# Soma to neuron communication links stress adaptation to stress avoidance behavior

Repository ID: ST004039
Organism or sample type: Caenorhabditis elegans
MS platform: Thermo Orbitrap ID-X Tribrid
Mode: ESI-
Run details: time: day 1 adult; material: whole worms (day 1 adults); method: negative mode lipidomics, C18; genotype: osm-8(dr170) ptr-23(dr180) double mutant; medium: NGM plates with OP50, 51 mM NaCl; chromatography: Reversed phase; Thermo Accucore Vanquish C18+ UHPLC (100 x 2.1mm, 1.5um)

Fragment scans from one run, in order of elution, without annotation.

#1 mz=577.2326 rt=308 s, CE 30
msms = {68.0035: 14, 86.0913: 19, 87.0084: 19, 493.1385: 76, 561.1993: 100, 577.2366: 37}

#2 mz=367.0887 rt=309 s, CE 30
msms = {200.1985: 21, 311.3603: 22, 336.1870: 21, 367.0877: 100}

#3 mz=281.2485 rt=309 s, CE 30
msms = {281.1687: 1, 281.1841: 1, 281.2486: 100, 281.3301: 1}

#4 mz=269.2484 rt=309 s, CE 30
msms = {269.1764: 5, 269.2122: 16, 269.2480: 100, 269.2863: 4}

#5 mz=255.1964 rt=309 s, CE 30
msms = {255.1234: 1, 255.1615: 1, 255.1998: 5, 255.2329: 100}

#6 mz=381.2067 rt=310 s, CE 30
msms = {53.6752: 14, 59.0143: 18, 97.4314: 12, 126.5502: 16, 381.2078: 100}

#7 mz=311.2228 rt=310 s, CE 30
msms = {303.9101: 34, 311.2228: 100}

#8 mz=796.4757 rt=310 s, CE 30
msms = {250.7173: 82, 269.2495: 100, 421.8260: 87}

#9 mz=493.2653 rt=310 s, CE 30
msms = {54.0428: 50, 59.0139: 100, 85.9448: 66, 207.2235: 51}

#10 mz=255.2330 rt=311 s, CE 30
msms = {255.1227: 1, 255.1616: 1, 255.1994: 5, 255.2328: 100, 255.2874: 1, 255.3032: 1}

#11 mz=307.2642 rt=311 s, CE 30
msms = {307.2643: 100}

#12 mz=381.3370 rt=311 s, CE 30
msms = {71.9310: 11, 78.9283: 13, 121.0283: 11, 161.8110: 12, 211.2052: 11, 217.0040: 25, 229.7704: 11, 375.4503: 12, 381.3408: 100}

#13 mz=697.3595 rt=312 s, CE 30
msms = {159.0845: 100}

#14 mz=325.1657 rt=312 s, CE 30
msms = {54.0043: 89, 86.8676: 100, 142.1493: 95, 180.9032: 96, 182.2306: 96}

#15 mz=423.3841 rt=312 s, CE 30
msms = {61.9883: 8, 153.9461: 5, 265.7450: 5, 369.7429: 5, 423.3845: 100}

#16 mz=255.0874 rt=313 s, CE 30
msms = {255.1627: 1, 255.1992: 5, 255.2327: 100, 255.3012: 1}

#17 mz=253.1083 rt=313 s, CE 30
msms = {53.9335: 20, 152.1337: 19, 171.1029: 23, 209.1541: 100}

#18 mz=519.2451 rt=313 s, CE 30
msms = {59.0137: 23, 67.1003: 19, 97.0653: 14, 198.8114: 13, 239.7745: 16, 359.1525: 100, 501.2375: 46}

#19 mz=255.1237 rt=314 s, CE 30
msms = {255.1241: 1, 255.1625: 1, 255.1996: 5, 255.2327: 100, 255.3041: 1}

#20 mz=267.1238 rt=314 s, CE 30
msms = {51.4434: 87, 62.5381: 93, 70.0870: 100, 114.2931: 89}

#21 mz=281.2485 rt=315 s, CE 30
msms = {281.1830: 1, 281.2486: 100, 281.3119: 1, 281.3303: 1}

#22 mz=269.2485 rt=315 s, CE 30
msms = {269.1726: 1, 269.2161: 4, 269.2484: 100}

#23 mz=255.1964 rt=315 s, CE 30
msms = {255.1623: 1, 255.1993: 5, 255.2327: 100}

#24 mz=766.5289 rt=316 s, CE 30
msms = {111.8484: 3, 139.9048: 3, 458.9954: 3, 766.5297: 100}

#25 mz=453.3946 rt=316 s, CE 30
msms = {59.0139: 28, 61.9883: 26, 83.1164: 18, 97.0662: 18, 125.0781: 17, 173.9185: 16, 261.9195: 19, 323.1865: 21, 453.3991: 100}

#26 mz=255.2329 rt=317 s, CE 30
msms = {255.1232: 1, 255.1611: 1, 255.1991: 5, 255.2327: 100, 255.2866: 1, 255.3037: 1}

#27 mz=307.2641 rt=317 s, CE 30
msms = {60.3383: 2, 66.1653: 2, 68.3991: 2, 145.4942: 2, 174.5393: 2, 206.5589: 2, 214.0971: 2, 307.2642: 100}

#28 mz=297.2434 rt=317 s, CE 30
msms = {138.1789: 5, 297.2439: 100}

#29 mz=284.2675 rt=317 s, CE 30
msms = {59.0139: 8, 284.2679: 100}

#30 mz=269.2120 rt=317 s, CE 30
msms = {269.1724: 1, 269.2195: 3, 269.2484: 100, 269.3239: 1}
